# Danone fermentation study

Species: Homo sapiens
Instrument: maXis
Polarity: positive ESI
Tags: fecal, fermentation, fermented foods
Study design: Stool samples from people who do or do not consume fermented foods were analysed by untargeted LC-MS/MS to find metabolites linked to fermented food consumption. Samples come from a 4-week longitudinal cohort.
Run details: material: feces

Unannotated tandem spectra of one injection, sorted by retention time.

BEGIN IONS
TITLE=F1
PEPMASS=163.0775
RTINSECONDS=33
83.045 20
105.033 100
108.958 8
112.989 5
117.052 8
117.088 14
124.987 7
127.076 6
140.040 7
144.048 11
146.023 9
149.008 10
154.937 6
END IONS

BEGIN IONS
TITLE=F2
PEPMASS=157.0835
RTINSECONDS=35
95.084 5
111.078 7
128.951 5
131.974 6
134.039 11
134.990 5
139.112 6
145.018 12
146.071 10
148.955 6
151.986 6
157.082 100
END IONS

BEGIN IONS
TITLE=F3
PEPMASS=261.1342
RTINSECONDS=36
105.045 47
123.045 51
138.004 56
142.999 42
180.071 58
185.038 79
195.846 79
203.042 60
215.058 63
229.089 81
237.064 54
241.950 51
249.069 100
251.060 42
259.204 37
END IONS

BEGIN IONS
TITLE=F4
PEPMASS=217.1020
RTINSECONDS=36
83.048 5
105.033 17
113.003 5
121.072 5
129.999 3
141.051 3
160.987 2
177.010 3
179.003 6
180.067 3
195.051 5
197.012 3
200.243 3
215.021 10
217.105 100
END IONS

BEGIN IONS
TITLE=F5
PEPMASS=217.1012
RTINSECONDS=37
104.941 4
105.032 13
106.036 2
125.098 3
151.030 3
155.066 3
160.975 3
171.057 3
173.078 5
179.000 3
187.014 2
191.053 5
197.014 5
204.055 3
209.075 3
215.021 12
215.089 3
217.104 100
END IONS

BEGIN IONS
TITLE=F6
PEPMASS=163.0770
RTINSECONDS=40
105.032 84
106.037 14
109.002 9
116.948 7
117.051 6
120.053 6
137.015 7
143.937 9
148.041 9
149.981 9
163.076 100
END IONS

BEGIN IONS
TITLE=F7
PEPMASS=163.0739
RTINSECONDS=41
77.036 8
82.073 7
91.054 5
105.033 35
106.063 5
122.016 7
130.035 8
136.930 7
139.054 9
145.065 12
149.043 9
163.073 100
END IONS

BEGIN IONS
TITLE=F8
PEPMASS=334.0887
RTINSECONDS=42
149.059 100
150.062 15
334.087 3
END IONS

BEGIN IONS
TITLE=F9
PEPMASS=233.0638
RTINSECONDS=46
105.032 100
106.037 34
126.065 31
128.989 29
137.026 19
177.028 40
186.076 21
197.015 43
205.042 26
209.066 42
212.973 33
216.020 28
END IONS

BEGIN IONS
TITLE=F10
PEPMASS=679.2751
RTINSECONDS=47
337.103 68
338.109 14
339.105 4
365.135 100
366.136 21
END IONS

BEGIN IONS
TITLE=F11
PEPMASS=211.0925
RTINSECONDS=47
85.066 4
95.045 4
105.032 37
107.083 3
143.987 4
149.059 100
150.066 10
152.070 3
169.106 3
177.053 4
188.984 4
197.009 4
201.102 4
END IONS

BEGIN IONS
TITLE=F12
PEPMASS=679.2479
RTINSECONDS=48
337.105 44
338.113 11
365.135 100
366.139 22
367.143 4
END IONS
